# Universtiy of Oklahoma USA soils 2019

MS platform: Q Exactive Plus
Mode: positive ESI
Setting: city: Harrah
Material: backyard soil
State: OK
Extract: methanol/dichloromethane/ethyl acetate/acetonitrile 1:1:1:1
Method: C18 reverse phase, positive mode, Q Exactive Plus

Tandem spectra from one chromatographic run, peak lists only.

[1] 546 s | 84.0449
ProductMz  Abund
56.0502  0.354
57.0535  0.303
67.0548  0.019
84.0448  1.000

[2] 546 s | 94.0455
ProductMz  Abund
53.0393  0.084
70.9343  0.260
71.0296  1.000

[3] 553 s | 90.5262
ProductMz  Abund
72.0449  0.047
72.0813  1.000
73.0845  0.030

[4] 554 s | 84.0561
ProductMz  Abund
56.0502  0.738
57.0474  0.126
57.0535  1.000
84.0561  0.810

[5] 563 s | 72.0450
ProductMz  Abund
53.0393  0.053
55.0185  0.045
55.0549  1.000
56.0500  0.036
57.0579  0.325
72.0449  0.353

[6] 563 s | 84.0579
ProductMz  Abund
56.0502  0.593
57.0535  1.000
84.0562  0.549

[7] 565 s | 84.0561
ProductMz  Abund
56.0501  0.549
57.0535  1.000
84.0561  0.497

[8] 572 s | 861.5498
ProductMz  Abund
83.0496  0.207
107.0493  0.605
147.0802  0.131
149.0595  0.181
159.0802  0.052
163.1115  1.000
219.1740  0.121
415.1744  0.390
471.2367  0.260
527.3000  0.232
563.2264  0.114
581.2363  0.071
619.2867  0.067
675.3517  0.065

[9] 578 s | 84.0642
ProductMz  Abund
56.0502  0.513
57.0535  1.000
84.0642  0.620

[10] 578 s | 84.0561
ProductMz  Abund
56.0502  0.527
57.0535  1.000
84.0562  0.460

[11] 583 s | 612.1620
ProductMz  Abund
73.0472  0.181
91.0577  0.460
114.0733  0.152
223.0633  0.415
225.0426  0.897
227.0221  0.156
266.9980  0.165
268.9770  0.125
281.0508  0.112
283.0297  0.224
285.0089  0.245
297.0817  0.230
299.0609  1.000
355.0691  0.625

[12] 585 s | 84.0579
ProductMz  Abund
56.0502  0.556
57.0535  1.000
84.0562  0.514

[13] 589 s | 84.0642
ProductMz  Abund
56.0502  0.550
57.0535  1.000
67.0548  0.032
84.0641  0.667

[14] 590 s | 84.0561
ProductMz  Abund
56.0502  0.517
57.0535  1.000
84.0562  0.520

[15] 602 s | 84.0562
ProductMz  Abund
56.0502  0.565
57.0535  1.000
67.0296  0.033
67.0548  0.039
84.0562  0.577

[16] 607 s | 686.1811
ProductMz  Abund
73.0475  0.394
91.0577  0.575
114.0734  0.158
223.0635  0.366
225.0424  1.000
227.0228  0.179
266.9984  0.195
268.9778  0.135
283.0301  0.197
285.0090  0.308
299.0606  0.754
355.0695  0.670
371.1006  0.266
429.0891  0.129

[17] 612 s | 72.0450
ProductMz  Abund
53.0393  0.034
54.0346  0.034
55.0185  0.088
55.0549  1.000
56.0501  0.068
57.0580  0.376
70.0656  0.044
72.0449  0.364

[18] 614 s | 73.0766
ProductMz  Abund
56.0502  0.572
73.0765  1.000

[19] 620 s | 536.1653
ProductMz  Abund
73.0474  0.129
91.0577  0.286
114.0735  0.078
149.0447  0.142
167.0552  0.315
225.0427  0.107
239.0948  0.074
266.9993  0.102
281.0504  0.107
283.0292  0.134
299.0610  1.000
344.9764  0.168
415.0359  0.131
503.1098  0.102

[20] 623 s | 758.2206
ProductMz  Abund
73.0473  0.444
91.0577  0.820
114.0735  0.338
149.0444  0.257
167.0552  0.385
225.0428  0.195
239.0938  0.251
283.0294  0.163
299.0609  1.000
344.9759  0.161
355.0687  0.150
359.0271  0.257
415.0368  0.193
429.0869  0.206

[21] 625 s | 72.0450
ProductMz  Abund
53.0393  0.037
55.0185  0.126
55.0549  1.000
56.0501  0.070
57.0579  0.391
70.0658  0.044
72.0449  0.429

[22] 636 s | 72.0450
ProductMz  Abund
53.0393  0.051
55.0186  0.141
55.0549  1.000
56.0501  0.072
57.0580  0.367
70.0657  0.044
72.0449  0.403

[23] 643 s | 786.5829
ProductMz  Abund
64.0202  0.026
103.8976  0.030
105.0488  0.026
124.0875  0.037
281.9714  0.029
306.7624  0.032
432.2015  0.062
450.2087  0.160
450.2689  0.029
488.2620  0.061
562.3326  0.337
674.4570  0.158
786.5823  1.000

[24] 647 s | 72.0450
ProductMz  Abund
53.0393  0.037
55.0186  0.151
55.0549  1.000
56.0502  0.072
57.0580  0.373
70.0656  0.037
72.0449  0.340

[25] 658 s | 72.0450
ProductMz  Abund
53.0393  0.040
54.0345  0.031
55.0185  0.181
55.0549  1.000
56.0502  0.071
57.0580  0.402
70.0657  0.041
72.0449  0.395

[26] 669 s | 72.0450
ProductMz  Abund
53.0393  0.035
55.0186  0.174
55.0549  1.000
56.0501  0.064
57.0580  0.375
70.0657  0.052
72.0449  0.370

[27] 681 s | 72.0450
ProductMz  Abund
53.0394  0.036
55.0185  0.216
55.0549  1.000
56.0502  0.078
57.0580  0.407
70.0657  0.047
72.0449  0.438

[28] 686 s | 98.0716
ProductMz  Abund
54.0345  0.042
55.0550  0.007
56.0502  0.068
57.0454  0.125
57.0535  0.031
70.0657  0.028
71.0608  0.045
71.0690  0.027
81.0452  0.161
81.0702  0.012
83.0562  0.008
98.0716  1.000

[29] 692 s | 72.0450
ProductMz  Abund
53.0392  0.043
55.0185  0.236
55.0549  1.000
56.0501  0.073
57.0580  0.417
70.0656  0.055
72.0449  0.406

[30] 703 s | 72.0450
ProductMz  Abund
53.0393  0.042
55.0185  0.222
55.0549  1.000
56.0502  0.055
57.0580  0.418
70.0656  0.041
72.0449  0.393

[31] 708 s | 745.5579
ProductMz  Abund
62.9814  0.027
73.0475  0.029
109.1004  0.025
217.9725  0.030
308.1117  0.026
402.9792  0.028
409.1820  0.173
477.3168  0.037
521.3067  0.242
633.4305  0.114
745.5575  1.000

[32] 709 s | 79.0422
ProductMz  Abund
52.0189  1.000
66.0344  0.031
79.0421  0.174

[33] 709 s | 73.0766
ProductMz  Abund
56.0502  0.828
73.0765  1.000

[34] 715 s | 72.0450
ProductMz  Abund
53.0393  0.044
55.0185  0.213
55.0549  1.000
56.0501  0.074
57.0579  0.422
70.0656  0.056
72.0449  0.390

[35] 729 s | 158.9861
ProductMz  Abund
76.9334  0.524
84.9601  1.000
94.9438  0.148
100.0246  0.111
102.9705  0.139
110.0088  0.123
117.9596  0.939
125.9862  0.108
128.0192  0.543
135.9701  0.195
136.0079  0.067
146.0296  0.065
151.0351  0.171
158.9858  0.179

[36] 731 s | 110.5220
ProductMz  Abund
72.9376  0.077
77.9992  0.134
87.0044  1.000
88.0045  0.254
90.9481  0.032
96.0096  0.106
97.0098  0.114
99.0138  0.038

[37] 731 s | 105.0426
ProductMz  Abund
60.9583  1.000
61.0404  0.033
62.9566  0.040
63.9292  0.037
81.0147  0.322
84.0191  0.053
90.0199  0.075
93.0244  0.133
105.0449  0.066

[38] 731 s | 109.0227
ProductMz  Abund
70.9423  0.050
74.9981  0.046
77.0015  0.142
86.0067  1.000
95.0119  0.118
98.0137  0.098
109.0224  0.052

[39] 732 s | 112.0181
ProductMz  Abund
70.9422  0.056
79.9971  0.073
88.0046  0.048
89.0023  1.000
98.0075  0.625
112.0183  0.060

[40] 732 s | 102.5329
ProductMz  Abund
56.9655  1.000
70.0131  0.118
79.0183  0.451
88.0235  0.154

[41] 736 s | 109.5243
ProductMz  Abund
72.9376  0.048
77.9992  0.133
86.0068  0.039
87.0044  1.000
96.0096  0.102

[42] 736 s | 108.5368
ProductMz  Abund
70.9423  0.048
77.0015  0.150
86.0067  1.000
95.0119  0.117

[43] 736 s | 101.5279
ProductMz  Abund
56.9654  1.000
70.0130  0.229
79.0182  0.526
88.0234  0.105

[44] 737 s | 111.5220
ProductMz  Abund
50.0440  0.043
56.9655  0.085
88.0045  1.000
89.0025  0.228
97.0098  0.375
98.0018  0.039
98.0078  0.277
107.0132  0.046

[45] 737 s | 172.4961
ProductMz  Abund
88.9529  0.071
89.9402  0.049
90.9035  0.215
99.0035  0.312
104.0087  0.057
107.9505  0.057
122.0192  1.000
130.9663  0.102
131.9296  0.144
132.0034  0.367
145.0350  0.142
148.9768  0.122
149.9402  0.227
150.0139  0.914

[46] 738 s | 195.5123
ProductMz  Abund
72.9376  0.288
84.9600  1.000
90.9480  0.086
102.9704  0.158
113.9637  0.820
125.9861  0.136
131.9741  0.245
141.9584  0.311
143.9966  0.172
149.9612  0.106
154.9899  0.125
159.9689  0.262
172.9772  0.099
182.9848  0.122

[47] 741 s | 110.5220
ProductMz  Abund
72.9375  0.067
77.9991  0.143
87.0044  1.000
88.0045  0.195
90.9479  0.033
96.0096  0.088
97.0098  0.086
99.0137  0.031

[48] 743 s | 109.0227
ProductMz  Abund
56.9654  0.031
70.9423  0.042
74.9982  0.034
77.0015  0.110
86.0067  1.000
95.0119  0.122
98.0136  0.075

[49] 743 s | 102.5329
ProductMz  Abund
56.9655  1.000
70.0131  0.096
79.0184  0.368
88.0235  0.182

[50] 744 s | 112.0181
ProductMz  Abund
56.9655  0.078
68.0082  0.053
70.9424  0.096
77.0131  0.104
88.0047  0.052
89.0023  1.000
98.0075  0.538

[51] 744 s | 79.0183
ProductMz  Abund
61.0113  0.148
63.9983  0.616
64.9696  0.054
65.1093  0.064
70.9697  0.096
70.9731  0.225
79.0217  1.000

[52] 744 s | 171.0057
ProductMz  Abund
60.9583  0.032
72.0449  0.058
78.9975  0.049
88.9529  1.000
89.0713  0.044
97.0079  0.183
106.9633  0.174
120.0236  0.092
124.9737  0.054
129.9792  0.065
130.0079  0.123
147.9896  0.062
148.0182  0.120

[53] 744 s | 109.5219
ProductMz  Abund
72.9376  0.041
77.9992  0.121
86.0068  0.042
87.0044  1.000
96.0097  0.117

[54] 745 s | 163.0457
ProductMz  Abund
80.9455  0.073
84.9601  0.054
116.9663  0.113
122.0192  0.065
138.0341  0.073
139.9820  0.206
140.0297  1.000
163.0456  0.536

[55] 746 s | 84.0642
ProductMz  Abund
55.0548  0.042
56.0502  1.000
67.0548  0.061

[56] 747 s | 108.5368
ProductMz  Abund
56.9655  0.036
67.0549  0.039
70.9420  0.032
77.0015  0.104
85.0072  0.032
86.0068  1.000
95.0120  0.115

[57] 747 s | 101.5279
ProductMz  Abund
56.9654  1.000
70.0131  0.218
79.0183  0.543
88.0235  0.123

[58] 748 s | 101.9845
ProductMz  Abund
56.9655  1.000
70.0131  0.164
79.0184  0.534
88.0235  0.270
